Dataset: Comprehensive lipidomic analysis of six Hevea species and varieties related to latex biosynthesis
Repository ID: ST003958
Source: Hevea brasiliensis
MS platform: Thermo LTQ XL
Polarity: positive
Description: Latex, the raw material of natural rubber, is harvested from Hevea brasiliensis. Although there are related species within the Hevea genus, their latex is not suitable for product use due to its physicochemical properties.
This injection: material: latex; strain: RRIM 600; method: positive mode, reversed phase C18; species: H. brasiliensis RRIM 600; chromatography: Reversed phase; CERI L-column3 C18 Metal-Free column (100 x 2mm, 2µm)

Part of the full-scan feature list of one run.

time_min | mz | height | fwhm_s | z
19.40 | 884.3 | 4.3e3 | 65 | -
19.40 | 219.2 | 4.2e3 | 175 | -
19.40 | 331.2 | 2.7e3 | 49 | -
19.40 | 1080.3 | 2.4e3 | 24 | -
19.43 | 808.2 | 4.7e3 | 104 | -
19.46 | 205.2 | 2.3e3 | 20 | -
19.53 | 883.3 | 6.2e3 | 41 | -
19.53 | 714.6 | 5.9e3 | 10 | -
19.53 | 519.2 | 4.8e3 | 20 | -
19.53 | 573.5 | 2.8e3 | 14 | -
20.05 | 1011.4 | 4.7e3 | 29 | -
20.12 | 814.2 | 3.2e3 | 33 | -
20.19 | 291.3 | 4.3e3 | 24 | -
20.19 | 225.0 | 2.8e3 | 25 | -
20.26 | 355.3 | 4.2e3 | 21 | -
20.46 | 762.4 | 5.3e3 | 90 | -
20.46 | 717.6 | 3.3e3 | 16 | -
20.46 | 1146.6 | 2.8e3 | 49 | -
20.53 | 519.2 | 4.6e3 | 115 | -
20.67 | 503.1 | 3.8e3 | 66 | -
20.67 | 687.2 | 3.8e3 | 119 | -
20.67 | 355.3 | 3.5e3 | 53 | -
20.67 | 249.1 | 2.5e3 | 49 | -
20.67 | 733.5 | 2.0e3 | 49 | -
20.73 | 598.6 | 5.8e3 | 21 | -
20.73 | 767.3 | 3.7e3 | 37 | -
20.73 | 763.4 | 2.2e3 | 41 | -
20.80 | 684.6 | 6.4e3 | 25 | -
20.80 | 667.6 | 6.3e3 | 25 | -
20.80 | 742.6 | 4.8e3 | 49 | -
20.80 | 719.5 | 4.7e3 | 33 | -
20.80 | 551.5 | 4.1e3 | 41 | -
20.80 | 927.2 | 2.4e3 | 33 | -
20.94 | 565.6 | 6.5e3 | 16 | -
20.94 | 783.4 | 2.0e3 | 53 | -
21.08 | 883.7 | 3.8e3 | 16 | -
21.15 | 905.7 | 6.0e3 | 21 | -
21.21 | 770.6 | 5.0e3 | 21 | -
21.21 | 747.6 | 4.4e3 | 21 | -
21.21 | 761.2 | 3.6e3 | 25 | -
21.28 | 299.1 | 5.8e3 | 37 | -
21.28 | 671.5 | 4.9e3 | 16 | -
21.28 | 281.1 | 4.4e3 | 74 | -
21.35 | 359.0 | 5.4e3 | 62 | -
21.35 | 591.5 | 4.7e3 | 20 | -
21.35 | 331.2 | 3.6e3 | 106 | -
21.35 | 1260.6 | 3.1e3 | 127 | -
21.35 | 283.3 | 2.8e3 | 57 | -
21.35 | 1303.3 | 2.0e3 | 29 | -
21.42 | 596.2 | 3.0e3 | 102 | -
21.42 | 413.3 | 2.0e3 | 53 | -
21.49 | 746.4 | 3.2e3 | 98 | -
21.56 | 219.2 | 5.3e3 | 78 | -
21.62 | 728.5 | 6.5e3 | 20 | -
21.62 | 1296.4 | 6.1e3 | 24 | -
21.69 | 700.6 | 4.3e3 | 29 | -
21.69 | 487.3 | 4.0e3 | 135 | -
21.76 | 734.5 | 4.1e3 | 16 | -
21.76 | 701.5 | 3.8e3 | 16 | -
21.83 | 503.1 | 5.9e3 | 127 | -
21.83 | 669.5 | 4.7e3 | 33 | -
21.90 | 1146.6 | 2.6e3 | 29 | -
21.96 | 349.2 | 3.6e3 | 90 | -
22.03 | 762.3 | 6.4e3 | 127 | -
22.03 | 532.4 | 4.4e3 | 168 | -
22.03 | 836.3 | 3.9e3 | 86 | -
22.03 | 767.3 | 3.4e3 | 94 | -
22.03 | 1031.5 | 3.1e3 | 33 | -
22.24 | 875.6 | 6.3e3 | 37 | -
22.24 | 798.7 | 5.4e3 | 33 | -
22.24 | 710.7 | 5.1e3 | 29 | -
22.24 | 281.1 | 4.8e3 | 197 | -
22.24 | 219.2 | 3.7e3 | 61 | -
22.24 | 430.1 | 2.9e3 | 21 | -
22.24 | 740.6 | 2.7e3 | 20 | -
22.31 | 1369.4 | 5.1e3 | 16 | -
22.31 | 209.1 | 4.2e3 | 156 | -
22.31 | 1080.3 | 3.7e3 | 45 | -
22.31 | 791.4 | 3.5e3 | 25 | -
22.37 | 519.2 | 5.4e3 | 119 | -
22.37 | 737.2 | 4.4e3 | 176 | -
22.44 | 884.7 | 6.3e3 | 25 | -
22.44 | 789.6 | 5.8e3 | 21 | -
22.44 | 579.4 | 2.7e3 | 29 | -
22.44 | 783.4 | 2.4e3 | 45 | -
22.51 | 619.5 | 4.3e3 | 16 | -
22.58 | 349.2 | 4.2e3 | 65 | -
22.58 | 597.3 | 3.5e3 | 57 | -
22.65 | 847.7 | 3.3e3 | 25 | -
22.65 | 1146.6 | 2.6e3 | 29 | -
22.65 | 861.6 | 2.3e3 | 24 | -
22.72 | 745.3 | 5.9e3 | 201 | -
22.72 | 790.3 | 5.9e3 | 70 | -
22.72 | 359.0 | 5.7e3 | 86 | -
22.72 | 683.6 | 4.1e3 | 41 | -
22.72 | 793.2 | 3.2e3 | 196 | -
22.72 | 763.4 | 2.8e3 | 78 | -
22.72 | 665.4 | 2.4e3 | 24 | -
22.78 | 1005.3 | 3.9e3 | 82 | -
22.78 | 297.1 | 3.4e3 | 127 | -
